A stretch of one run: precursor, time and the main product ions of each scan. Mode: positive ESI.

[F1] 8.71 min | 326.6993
ProductMz Abund
324.1938 1379
316.1933 1136
315.6933 1582
315.1809 2759
306.6867 2537
306.1881 10000
306.1222 1886
297.1129 1785
287.1653 1096
279.1608 1987
279.1122 1704
273.1698 1846
271.0985 2048
270.1598 1237
264.1597 1968
261.0990 1542
256.1411 1116
243.0859 1400
239.0714 2090
228.1275 1805
195.0528 6553
177.0434 5537
163.0273 1055
159.0328 2191
147.1178 2556
141.0198 2191
123.1191 1400
121.1013 1582

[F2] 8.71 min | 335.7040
ProductMz Abund
330.9402 3284
326.6650 4924
325.6729 4775
323.2372 4626
313.2561 4180
312.9385 3730
306.6840 10000
303.7006 5225
303.1575 3135
301.0443 3879
291.1678 3730
287.1577 4478
279.1642 4329
278.1983 3284
274.9281 3433
271.1352 3582
249.0457 3135
183.0823 3582
177.0453 3433
173.1317 6118
161.0678 3433
151.0448 3135
147.1151 3433
135.1196 3879
133.0176 3135
121.0295 3284
119.0848 4031
81.0692 8955

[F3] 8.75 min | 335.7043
ProductMz Abund
332.8819 4424
325.1704 5190
324.6561 4614
321.0890 7114
316.1703 4424
311.6641 4038
305.1851 5962
295.1447 5771
287.1497 10000
285.0502 5576
280.1561 4231
279.1612 4424
273.0798 5190
269.9278 4038
258.0523 4807
255.1351 8462
250.1503 4807
248.9407 4614
246.1440 5386
245.0132 4231
241.1508 5000
234.0578 4038
228.9147 4424
201.1608 4614
198.8681 5771
195.0536 7690
147.1194 4231
144.9753 5190

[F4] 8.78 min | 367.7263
ProductMz Abund
324.1921 1652
316.1889 1019
315.6973 1951
315.1898 10000
307.1906 1107
306.6826 2812
306.1833 9385
295.2412 1423
282.1651 2864
279.1612 1793
276.1754 1195
273.1644 2319
273.1346 1019
270.1573 1511
267.1743 1107
265.1574 1037
264.1533 6802
255.1521 2583
251.1342 1055
237.1390 1968
228.1250 1283
216.1077 1177
195.0542 4746
189.1667 1037
177.0438 5010
159.0348 2708
147.1193 2776
141.0226 1986

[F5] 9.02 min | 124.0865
ProductMz Abund
124.0883 10000
124.0384 1250
123.1149 732
123.0863 884

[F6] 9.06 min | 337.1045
ProductMz Abund
337.1069 10000
334.0804 743
313.0094 642
309.8431 1014
304.7669 1250
301.0384 811
300.0814 676
296.9117 811
294.3668 608
291.1300 912
277.9210 1014
259.0627 1351
256.8972 1385
255.0621 608
251.0509 777
235.0834 709
230.0905 676
229.0936 642
229.0706 777
223.0869 743
206.9514 608
201.1611 709
192.9597 1014
190.0460 946
181.0545 743
175.1508 845
85.0617 709
81.0682 777

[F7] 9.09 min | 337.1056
ProductMz Abund
337.1058 10000
323.1961 818
319.0376 855
313.9236 706
308.9136 930
303.0180 967
299.0684 743
294.8341 743
273.8950 1003
273.1229 1078
253.0991 967
252.8449 1227
242.9169 892
240.0931 967
230.0868 1636
229.0850 1115
225.9491 706
222.8852 1636
217.0442 818
207.0406 818
203.1702 1078
201.0615 1115
195.1235 855
195.0558 1487
176.0993 818
173.1328 1115
163.1407 1041
95.0829 781

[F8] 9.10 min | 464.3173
ProductMz Abund
464.3171 10000
447.2840 1793
414.8097 593
412.9288 607
372.1069 748
340.2912 1412
339.2937 4097
303.0530 833
302.1758 2006
300.0596 678
299.0628 2542
298.0842 734
297.0818 2345
287.1900 734
284.0345 621
257.1528 1780
225.0433 2966
224.0642 1427
223.0668 1497
201.0901 649
201.0522 961
192.0706 635
191.0544 678
189.0943 1243
183.0406 2668
178.0490 3772
167.0544 819
151.0421 593

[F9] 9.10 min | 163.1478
ProductMz Abund
163.1507 10000
143.9941 895
127.9693 895
125.9878 709
116.9721 522
107.0846 1418
97.9884 933
81.0690 858

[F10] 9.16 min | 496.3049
ProductMz Abund
496.3056 10000
494.5632 319
429.2100 303
399.3598 335
362.0842 278
335.1681 327
334.1608 392
311.1445 319
267.0964 548
265.0770 352
252.1693 319
243.0994 319
232.0964 392
187.0770 409
170.1242 891
169.1223 5708
166.0499 1260
164.1510 311
162.1326 270
161.1351 2085
161.0954 580
121.0283 1169
119.0831 286
115.0518 286
112.9444 270
107.0875 343
95.0841 458
85.0644 2485

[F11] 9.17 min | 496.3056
ProductMz Abund
496.3061 10000
493.5610 136
477.1627 145
475.7331 126
468.8310 117
387.1138 108
334.1670 262
267.0905 120
265.0834 157
253.1799 197
252.1783 148
232.1055 210
216.0390 105
213.0496 114
195.1277 105
188.0759 105
187.0777 129
170.1273 145
169.1220 3215
166.0494 361
163.1478 136
161.1345 216
121.1004 191
121.0287 854
95.0887 105
86.0675 398
85.0643 986
81.0676 148

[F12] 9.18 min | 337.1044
ProductMz Abund
337.1058 10000
335.2890 1089
324.3740 930
323.1805 737
322.2040 705
313.6801 1506
309.9032 737
308.9172 1058
306.1084 865
296.2061 833
295.2254 930
288.8932 737
279.0139 1122
266.0713 897
234.1507 769
229.0865 673
206.7769 737
204.1261 1089
193.8766 673
187.1456 1154
170.0425 1058
167.9829 705
161.1402 865
158.9583 930
132.0845 673
131.0024 961
97.1023 801
90.0356 1315

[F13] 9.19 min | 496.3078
ProductMz Abund
496.3052 10000
474.5025 90
457.3687 88
448.8907 88
335.1657 170
334.1709 162
328.1901 331
267.1005 113
265.0831 130
253.1807 187
252.1769 162
232.0972 197
230.0971 88
206.1524 195
189.1491 138
187.0749 212
170.1341 176
169.1216 2629
166.0508 608
163.1487 134
161.1304 218
124.0790 88
121.1033 164
121.0284 411
119.0856 126
105.0726 172
85.0644 715
81.0714 126

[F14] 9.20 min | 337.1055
ProductMz Abund
337.1076 10000
333.8926 515
322.2621 450
321.9069 804
321.2577 1093
321.0134 675
318.9167 1093
316.1034 1158
312.3506 804
310.8757 515
308.9115 515
296.1583 740
279.0927 1029
268.0734 418
267.0270 547
264.1182 611
232.8578 450
207.2159 450
203.1801 675
199.0369 900
195.0548 675
175.1418 579
167.0213 771
163.1424 547
159.0345 804
146.1069 740
135.1138 933
80.9508 900

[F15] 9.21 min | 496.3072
ProductMz Abund
496.3077 10000
462.4695 97
369.2285 90
335.1662 128
334.1732 245
328.1910 131
276.1543 102
267.0992 184
252.1721 252
232.0974 111
206.1593 240
189.1550 107
187.0733 196
173.0807 85
170.1257 397
169.1230 3662
167.0559 114
166.0517 589
163.1461 87
162.1452 85
161.1504 82
161.1334 92
150.0575 218
121.1017 233
121.0852 90
121.0287 359
93.0683 138
85.0652 988

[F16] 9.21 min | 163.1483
ProductMz Abund
163.1504 10000
161.0339 1516
152.0373 1138
151.0683 995
127.9745 853
107.0876 4028
104.9496 1090
95.0838 1516
81.0711 2986

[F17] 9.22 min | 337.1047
ProductMz Abund
337.1061 10000
333.0805 931
329.2045 781
317.1805 1111
308.8692 1321
307.6943 691
305.0981 691
293.0872 1261
288.0168 751
287.0720 871
272.0355 841
229.0828 1141
221.2011 660
219.1862 871
214.0633 751
213.1122 751
195.0568 931
187.9768 630
179.1411 630
171.0803 841
161.1291 751
151.1118 691
147.1230 1292
147.0998 630
147.0114 931
145.0723 601
128.0608 721
105.0467 781

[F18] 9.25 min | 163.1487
ProductMz Abund
163.1514 10000
152.0340 1417
140.0622 920
138.9947 920
135.1135 1073
127.0568 881
107.0861 2566
84.9446 1111
81.0676 690

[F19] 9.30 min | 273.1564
ProductMz Abund
263.9140 1592
235.0884 4014
228.9140 1910
226.0850 4585
224.0442 1783
219.0370 1847
218.1205 3120
215.0826 2993
215.0614 1592
212.0677 9106
210.0991 4651
205.0905 2484
203.0658 10000
187.0735 2357
184.8544 3884
181.0532 1592
170.0437 2102
162.2024 2357
157.1044 2102
152.9407 1656
152.0291 2039
151.0673 2676
150.0557 1592
147.1187 1592
134.0581 9556
121.0282 6177
118.9906 2357
75.0231 2102

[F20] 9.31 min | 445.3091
ProductMz Abund
427.3009 1154
405.2118 522
404.1867 2157
403.3358 494
403.1886 8379
376.1422 467
343.1995 439
336.1240 975
335.1249 2610
334.1151 1566
334.0800 426
313.1474 426
308.0936 467
255.0944 549
245.1394 604
242.2211 1250
241.2164 10000
240.9256 398
240.8371 453
229.0851 453
224.1203 536
213.1329 577
203.1908 412
200.0411 453
190.8927 412
181.0835 508
111.0432 412
90.9784 467

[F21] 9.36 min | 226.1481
ProductMz Abund
224.1465 844
221.1411 1980
220.9051 942
213.0559 1624
212.1358 9121
212.0955 844
203.1339 5098
201.9750 909
201.0532 1039
196.9914 812
195.1296 1428
187.0361 844
186.0728 1493
179.1848 876
175.0369 3635
170.0646 1526
167.0535 1201
167.0225 5845
165.1235 812
159.0439 1428
156.0953 844
149.0123 10000
143.9638 909
131.0010 1201
128.9486 974
119.0042 974
98.1069 1396
84.0745 779

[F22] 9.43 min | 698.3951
ProductMz Abund
698.3931 815
693.3843 583
677.3891 1070
676.3799 3813
675.3759 10000
658.3661 2554
657.3695 5464
611.3444 635
603.3247 869
545.3101 625
539.3051 964
527.3140 487
483.2395 562
419.2245 837
337.2640 519
313.2540 445
295.2460 795
279.1143 932
261.1091 699
261.0634 752
229.0823 530
201.1626 583
197.1351 710
195.0513 583
187.1462 434
163.1459 646
150.1320 434
147.1188 519

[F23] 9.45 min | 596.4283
ProductMz Abund
596.4309 10000
582.2874 348
555.4187 469
555.3899 356
539.4097 421
538.3991 752
537.3946 1772
502.9100 299
494.3441 437
466.3452 299
465.3582 405
465.3316 413
439.3221 332
436.3297 299
435.3259 1497
418.3128 413
417.3173 308
364.2628 332
337.1031 356
335.2851 308
295.2445 308
257.0825 348
201.1259 308
197.1337 599
162.1406 291
133.0998 405
123.1151 299
123.0825 453

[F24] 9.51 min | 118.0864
ProductMz Abund
118.0867 10000
76.9288 748

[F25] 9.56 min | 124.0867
ProductMz Abund
124.0866 10000
84.9592 436

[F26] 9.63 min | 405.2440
ProductMz Abund
405.2410 10000
391.3364 952
349.1828 923
345.2344 736
309.1489 880
297.1518 895
295.1370 1718
282.0718 779
281.1198 1212
269.1219 895
267.1017 1284
257.1227 837
256.1048 1125
255.1008 4155
244.0823 635
243.1006 5527
229.0838 750
215.0723 721
203.0691 1400
189.0554 4487
177.0538 649
163.1475 2656
161.1310 1053
149.1286 1227
133.0981 880
131.0512 1703
107.0825 981
95.0843 678

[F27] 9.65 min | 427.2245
ProductMz Abund
427.2248 10000
425.3811 1561
413.2509 365
413.0674 406
389.8540 345
386.9803 294
380.0848 700
368.3503 294
343.3286 335
301.9106 355
301.2474 335
287.2369 537
275.9220 324
269.2238 477
269.1743 304
255.2174 396
247.2104 690
241.0669 304
229.1921 355
229.0839 355
201.1654 416
199.1486 477
189.1605 314
168.0287 355
161.1337 446
159.1171 467
145.0990 396
121.1036 284

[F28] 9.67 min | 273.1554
ProductMz Abund
273.1570 1685
254.2681 603
233.0915 665
219.1256 956
218.1174 3970
210.1117 1206
192.0844 7402
192.0176 665
189.0523 707
187.0747 1143
176.0686 582
172.0359 603
167.0604 790
166.0517 2328
163.1454 1102
151.0640 1351
135.0512 977
134.0602 10000
133.0530 1122
132.0488 582
123.0748 603
121.1026 665
121.0291 1621
120.0713 707
116.0462 1122
111.0789 582
109.1028 645
107.0837 1934

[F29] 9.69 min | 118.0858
ProductMz Abund
118.1214 947
118.0861 10000
118.0612 1440
117.9828 1482
116.9702 1810

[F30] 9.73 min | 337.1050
ProductMz Abund
337.1033 10000
335.2113 837
333.1625 1146
333.0773 1278
326.7046 2026
321.2510 1542
306.1036 1057
294.9046 969
291.2697 661
285.1696 1807
280.8749 1410
253.0901 1101
250.8295 749
249.0254 793
246.8826 881
234.8892 749
227.1785 793
225.1202 793
213.0797 837
212.1515 925
188.8989 1101
159.1165 1938
157.1033 1542
149.1323 1146
119.0833 1234
105.0657 793
83.0843 837

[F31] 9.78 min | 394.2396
ProductMz Abund
394.2427 1702
372.0882 362
371.1764 468
369.8418 532
368.1395 511
359.6872 702
356.2102 574
354.2803 596
353.2815 766
351.8753 362
349.9907 532
349.0800 425
349.0512 915
345.2293 490
331.0435 490
330.0751 553
324.8987 362
321.0684 404
319.3738 447
280.1324 490
275.0610 383
255.1203 511
229.0546 681
207.1100 532
167.0183 617
133.0534 532
122.0325 1021
121.0279 10000

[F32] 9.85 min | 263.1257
ProductMz Abund
263.1259 311
261.1242 372
258.1175 610
252.1194 1331
250.1208 317
249.1153 5957
248.1040 293
242.1274 580
241.1101 769
240.1096 10000
232.0908 275
231.8162 226
231.1040 677
230.1003 256
225.0912 415
221.0103 244
207.0684 494
198.0598 567
189.0482 348
187.0506 378
186.0543 684
184.0264 268
178.9783 317
178.0457 769
177.0495 1392
168.0446 1569
159.0406 659
147.1698 244

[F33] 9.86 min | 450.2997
ProductMz Abund
450.3004 3992
424.1452 1368
406.2447 3042
405.2452 10000
396.7521 1901
396.2416 1141
387.1170 1064
374.1761 1711
368.3637 1216
354.1602 1368
345.6510 1103
298.1423 1064
288.0959 1255
284.1303 1293
270.1158 1978
269.1127 3423
256.1077 1406
255.1001 3081
243.1025 1635
222.0991 1179
217.0797 1787
190.0561 1331
189.0545 6880
165.0711 1521
159.0430 1445
149.1343 1331
147.1157 1406
107.0852 1064

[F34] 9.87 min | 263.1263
ProductMz Abund
258.1189 2021
252.1171 1221
251.1234 320
251.0231 340
250.1201 607
249.1145 6284
240.1087 10000
239.9988 260
231.2613 253
231.1045 1948
231.0615 253
230.0913 427
226.0987 400
223.0832 300
216.0712 294
207.0650 667
201.0653 260
198.0634 654
196.0548 534
190.0454 253
189.0579 287
187.0515 514
177.0488 947
168.0407 407
159.0397 494
154.0252 260
150.0345 300
119.0894 253

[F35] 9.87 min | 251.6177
ProductMz Abund
250.1135 746
249.1080 4124
241.1127 1710
240.1105 10000
239.1032 1578
231.1043 2280
226.9489 833
217.0614 877
212.2425 1053
208.1388 1096
207.0671 1140
205.9140 1140
205.0659 1053
198.0589 5132
195.0302 1272
189.0625 658
188.0140 921
187.0549 1798
184.8894 702
177.0471 1710
170.1040 746
168.0536 2983
162.1044 1140
161.1340 789
159.0346 1536
141.0315 1096
95.0851 1184

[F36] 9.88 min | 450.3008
ProductMz Abund
442.7728 1301
434.0840 1260
434.0180 1219
433.2008 1260
407.2592 1179
406.2529 2520
405.2430 10000
398.6763 1097
391.3889 1260
379.2178 1423
354.1555 1544
311.1687 1504
306.0980 1504
261.1069 1219
255.1020 3008
243.0975 1342
230.1001 1301
215.0616 1260
213.0619 1666
204.0415 1382
191.0711 1260
189.0536 4229
173.0639 1097
170.0207 1260
168.1084 1138
164.1548 1301
149.1287 1219
131.0468 1219

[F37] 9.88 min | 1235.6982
ProductMz Abund
833.4727 278
832.4661 939
831.4608 1705
429.2280 428
428.2278 2507
427.2247 10000

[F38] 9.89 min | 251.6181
ProductMz Abund
249.1170 7036
248.9864 893
248.1112 1285
243.1127 1536
240.8185 1250
240.1081 10000
235.1084 928
234.0977 643
231.1494 1000
231.0947 643
230.2727 1571
229.9958 822
229.0750 643
226.9575 786
223.9318 643
211.0867 679
210.1381 2285
197.1658 1071
189.0550 1786
186.0569 1143
180.0457 1000
177.0568 857
168.0449 1714
167.0249 714
161.1337 607
145.0993 1036
133.9782 1071
105.0340 822

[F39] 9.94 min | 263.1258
ProductMz Abund
263.1283 837
261.1223 1199
258.1216 717
252.1193 2107
251.8409 362
249.1154 3191
241.1060 936
240.1095 5718
240.0758 362
231.1034 6865
223.1035 440
222.1004 2362
210.0706 539
200.0023 333
199.0706 369
196.0597 497
189.0554 319
188.0581 688
187.0532 305
186.0557 6128
182.0739 305
180.0401 362
178.0466 348
177.0497 10000
169.0470 341
168.0444 8711
159.0378 1617
153.0273 341

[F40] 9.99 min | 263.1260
ProductMz Abund
263.1241 1763
261.1267 3186
258.1172 737
252.1185 4731
249.1155 8008
242.1102 488
241.1100 627
240.1102 10000
239.0986 598
231.2881 448
231.1060 7183
222.1020 3406
218.0701 747
188.0585 528
187.0531 349
186.0541 7134
183.0781 528
180.0418 996
179.0559 488
178.0511 687
177.0497 8364
177.0188 349
168.0444 6841
159.0385 3037
129.9703 349
109.1068 388
91.9582 428
84.9588 339

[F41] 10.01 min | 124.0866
ProductMz Abund
124.0873 10000
84.9394 751

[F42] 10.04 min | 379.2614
ProductMz Abund
379.2618 10000
377.1804 959
374.9052 757
366.1372 1212
358.3834 1111
352.8774 1061
349.2291 1161
338.3586 1313
337.1028 808
332.1209 707
331.2175 2827
330.8817 1919
328.8506 859
314.1479 1212
313.8529 1212
313.2092 1414
313.1477 2222
312.1044 1161
283.1033 808
275.0558 1364
269.0179 1212
266.2855 1111
233.0679 1262
189.0519 859
175.1161 1161
165.0723 1262

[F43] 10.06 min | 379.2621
ProductMz Abund
379.2589 10000
376.9095 852
371.6935 1037
369.3812 963
356.1092 778
350.3974 1148
348.9344 741
339.2281 741
332.2234 926
331.2156 4519
330.7790 815
327.9195 1111
321.1694 1482
314.1448 704
313.1985 1777
313.1403 963
312.8874 963
303.9317 778
295.2005 778
264.9058 852
257.1010 815
254.7508 704
250.9464 815
213.0576 815
150.0569 1296
141.1826 1074
135.8585 1444
131.0484 741

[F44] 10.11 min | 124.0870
ProductMz Abund
124.0860 10000
84.9592 280

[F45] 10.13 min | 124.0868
ProductMz Abund
124.0859 10000
94.8824 237

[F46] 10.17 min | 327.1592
ProductMz Abund
327.1630 10000
325.3327 1053
325.2836 877
325.1368 983
304.0247 912
300.0730 877
298.9250 1017
297.1095 1965
294.1190 807
285.0623 1017
284.2929 807
283.0401 912
271.0882 1158
267.1030 807
256.0731 772
255.0732 1193
252.7517 1053
242.1014 877
239.0898 2316
217.0501 947
215.0727 947
198.0644 807
191.0231 772
187.0644 807
184.8637 912
152.0609 842
142.0766 807
121.1000 1017

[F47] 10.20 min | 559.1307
ProductMz Abund
559.1311 10000
556.4852 141
535.8055 95
516.7997 95
510.8149 114
498.4941 107
485.7697 99
481.7943 134
435.8452 122
382.8338 99
374.1016 195
373.1000 286
371.1062 141
369.8366 130
357.0677 324
346.0475 114
331.2201 118
305.9998 95
299.0612 309
274.0675 114
229.0852 122
227.0414 271
227.0154 145
224.0574 92
223.0628 206
161.1329 111
133.1009 107
123.0815 130

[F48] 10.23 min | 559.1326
ProductMz Abund
559.1317 10000
553.1401 60
544.3412 62
516.1981 91
497.1715 66
420.9552 86
397.0632 56
375.1005 80
374.0943 167
373.0977 270
373.0414 66
371.0887 70
363.8058 66
357.0793 183
356.0626 76
345.8160 80
333.9967 60
301.0584 74
297.0869 101
269.0073 62
250.9694 62
227.0400 136
225.0603 181
224.0603 84
223.0667 140
217.8787 64
207.0327 54
171.2190 82

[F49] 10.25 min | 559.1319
ProductMz Abund
559.1320 10000
557.4471 555
535.0617 282
531.2702 207
524.7131 207
499.7998 207
467.1830 315
439.6559 249
425.1185 207
422.8150 207
418.1395 207
395.9818 290
378.2658 215
372.1106 315
371.0630 240
351.0813 215
299.0853 215
288.9314 232
276.8930 215
248.9952 207
245.1542 331
220.1835 215
203.1820 224
197.1810 215
187.0912 199
137.1351 207
96.0849 207
89.0583 207

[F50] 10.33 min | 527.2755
ProductMz Abund
527.2759 10000
525.2849 239
521.2939 188
485.1881 178
428.8560 142
428.7565 147
427.2371 178
426.2170 178
426.2013 178
425.9901 147
425.2127 2837
384.1169 142
373.0198 193
365.1416 651
336.1214 142
334.8623 147
294.1889 168
292.9656 188
281.0763 224
273.1282 158
265.0841 219
193.1070 178
189.0571 402
187.0370 137
173.1383 158
161.1343 610
145.0639 193
115.0535 147

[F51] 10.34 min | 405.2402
ProductMz Abund
405.2359 10000
403.2291 4717
403.1343 1179
382.1221 1746
369.2571 1462
368.0983 1321
361.7399 1650
309.1482 1462
298.1588 1273
279.1227 1415
269.1163 1604
258.0841 1179
255.1010 2358
243.1057 2546
239.1120 1226
203.1700 1792
201.1219 1273
189.0533 4717
187.0370 1179
175.1424 1321
161.1313 4341
158.9162 1887
157.0002 1226
133.0928 1226
131.0509 3396
128.0654 1179
121.1026 1321
90.9772 2500

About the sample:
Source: Citrus sinensis
MS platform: maXis 4G
Study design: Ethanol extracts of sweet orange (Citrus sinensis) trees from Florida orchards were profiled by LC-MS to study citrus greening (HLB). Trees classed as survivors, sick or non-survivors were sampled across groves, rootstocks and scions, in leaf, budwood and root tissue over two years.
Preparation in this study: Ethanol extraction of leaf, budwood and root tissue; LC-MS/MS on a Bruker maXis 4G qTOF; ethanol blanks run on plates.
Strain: Parson Brown scion
Health: Sick
Setting: orchard grove
Disease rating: 4.5
Genotype: rootstock Sour Orange
Extract: ethanol
Material: Roots
Title: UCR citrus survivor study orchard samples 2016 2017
